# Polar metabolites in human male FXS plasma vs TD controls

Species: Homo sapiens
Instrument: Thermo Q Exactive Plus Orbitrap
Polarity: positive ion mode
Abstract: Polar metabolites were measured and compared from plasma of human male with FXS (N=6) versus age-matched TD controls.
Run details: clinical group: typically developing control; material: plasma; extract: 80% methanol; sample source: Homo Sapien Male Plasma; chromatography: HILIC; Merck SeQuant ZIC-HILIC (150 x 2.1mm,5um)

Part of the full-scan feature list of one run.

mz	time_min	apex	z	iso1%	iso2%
226.118	1.06	4.4e4	-	-	-
210.196	1.06	4.1e4	-	-	-
157.061	1.06	4.1e4	-	-	-
129.139	1.06	3.9e4	-	-	-
153.077	1.06	3.6e4	-	-	-
192.175	1.09	1.5e5	-	-	-
228.123	1.09	4.2e4	-	-	-
178.108	1.09	4.1e4	-	-	-
181.108	1.09	3.2e4	-	-	-
208.023	1.11	1.2e5	-	-	-
113.090	1.11	4.5e4	-	-	-
208.133	1.11	4.0e4	-	-	-
91.055	1.13	2.8e5	-	-	-
214.099	1.13	4.8e4	-	-	-
146.137	1.13	4.5e4	-	-	-
182.190	1.13	3.4e4	-	-	-
156.065	1.16	4.1e4	-	-	-
150.091	1.16	3.7e4	-	-	-
166.134	1.16	3.5e4	-	-	-
215.157	1.18	5.5e4	-	-	-
135.055	1.18	5.2e4	-	-	-
227.139	1.18	4.1e4	-	-	-
236.164	1.18	3.1e4	-	-	-
178.133	1.21	9.2e4	-	-	-
112.040	1.21	6.3e4	-	-	-
428.275	1.21	3.8e4	-	-	-
163.050	1.21	3.8e4	-	-	-
150.077	1.23	3.3e5	-	-	-
106.086	1.23	2.6e5	-	-	-
239.248	1.23	5.4e4	-	-	-
248.078	1.23	5.1e4	-	-	-
193.108	1.23	5.0e4	-	-	-
270.109	1.23	4.3e4	-	-	-
245.149	1.23	3.9e4	-	-	-
189.066	1.23	3.4e4	-	-	-
213.232	1.26	8.1e4	-	-	-
337.296	1.26	7.6e4	-	-	-
164.067	1.26	5.5e4	-	-	-
203.139	1.26	5.3e4	-	-	-
248.113	1.26	4.2e4	-	-	-
